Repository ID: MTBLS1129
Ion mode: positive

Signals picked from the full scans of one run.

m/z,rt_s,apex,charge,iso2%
372.275,452,3.1e3,-,-
352.178,452,2.9e3,-,-
560.410,452,2.7e3,1,-
243.883,452,2.4e3,-,-
163.099,453,2.4e3,-,-
755.491,453,5.5e3,-,-
368.697,453,1.4e4,2,-
781.390,453,2.7e3,-,-
742.775,454,1.6e4,-,-
796.546,454,1.3e4,1,-
753.359,454,1.1e4,1,44
804.397,454,1.0e4,1,-
378.184,454,9.7e3,2,-
360.208,454,8.7e3,2,-
529.254,454,7.6e3,1,-
703.448,454,4.5e3,1,-
721.553,454,2.7e3,-,-
697.302,454,2.4e3,-,-
159.076,454,1.6e4,1,-
325.138,454,9.0e3,1,-
585.315,454,4.0e3,-,-
490.216,454,3.6e3,-,-
107.048,454,2.6e3,-,-
734.566,454,4.0e3,-,-
219.210,454,3.3e3,-,-
605.549,455,9.1e3,1,-
237.219,455,8.5e3,-,-
588.446,455,2.5e3,-,-
603.534,455,1.1e4,1,-
411.179,455,7.5e3,1,-
812.609,455,6.0e3,-,-
713.447,455,4.6e3,-,-
712.453,455,4.1e3,-,-
772.610,455,3.8e3,-,-
601.518,455,3.4e3,1,-
757.374,455,3.2e3,1,-
739.396,455,3.0e3,-,-
289.243,455,2.9e3,-,-
358.165,455,2.8e3,-,-
131.084,455,2.8e3,-,-
429.157,455,2.7e3,-,-
171.115,455,2.6e3,-,-
592.467,455,2.5e3,-,-
443.119,455,2.4e3,-,-
327.216,455,1.7e4,-,-
235.169,455,1.4e4,-,-
669.414,455,1.3e4,1,-
717.683,455,1.2e4,-,-
740.554,455,1.2e4,-,-
359.165,455,1.0e4,-,-
687.389,455,8.6e3,1,36
207.137,455,7.1e3,-,-
769.585,455,6.0e3,-,-
328.215,455,5.7e3,-,-
365.160,455,5.4e3,-,-
794.595,455,4.6e3,-,-
833.583,455,4.5e3,-,-
666.483,455,4.2e3,-,-
115.053,455,3.8e3,-,-
245.224,455,3.6e3,-,-
223.167,455,3.6e3,-,-
203.179,455,3.6e3,-,-
128.061,455,3.6e3,-,-
417.198,455,3.5e3,-,-
700.524,455,3.3e3,1,-
135.116,455,2.9e3,-,-
329.211,455,2.9e3,-,-
219.207,455,2.8e3,-,-
177.163,455,2.7e3,-,-
167.107,455,2.5e3,-,-
121.100,455,2.4e3,-,-
209.151,455,2.4e3,-,-
876.573,455,2.3e3,-,-
346.272,455,2.3e3,-,-
191.179,455,2.3e3,-,-
848.537,455,2.3e3,-,-
577.519,456,6.9e3,-,-
328.220,456,6.4e3,-,-
850.555,456,5.3e3,1,-
813.682,456,4.8e3,-,-
779.535,456,4.6e3,-,-
633.519,456,4.0e3,1,-
753.527,456,3.9e3,-,-
575.504,456,3.7e3,-,-
249.185,456,2.8e3,-,-
625.517,456,2.5e3,-,-
675.430,456,2.5e3,-,-
91.053,456,2.3e3,-,-
627.532,456,8.2e3,-,-
741.533,456,4.4e3,-,-
410.471,456,3.9e3,1,-
506.492,456,3.8e3,-,-
429.151,456,2.6e3,-,-
111.020,456,2.5e3,-,-
578.414,457,2.4e3,-,-
425.286,457,1.3e4,1,-
225.911,457,3.9e3,-,-
171.146,457,2.6e3,-,-
448.364,457,2.5e3,-,-
280.098,458,3.7e3,-,-
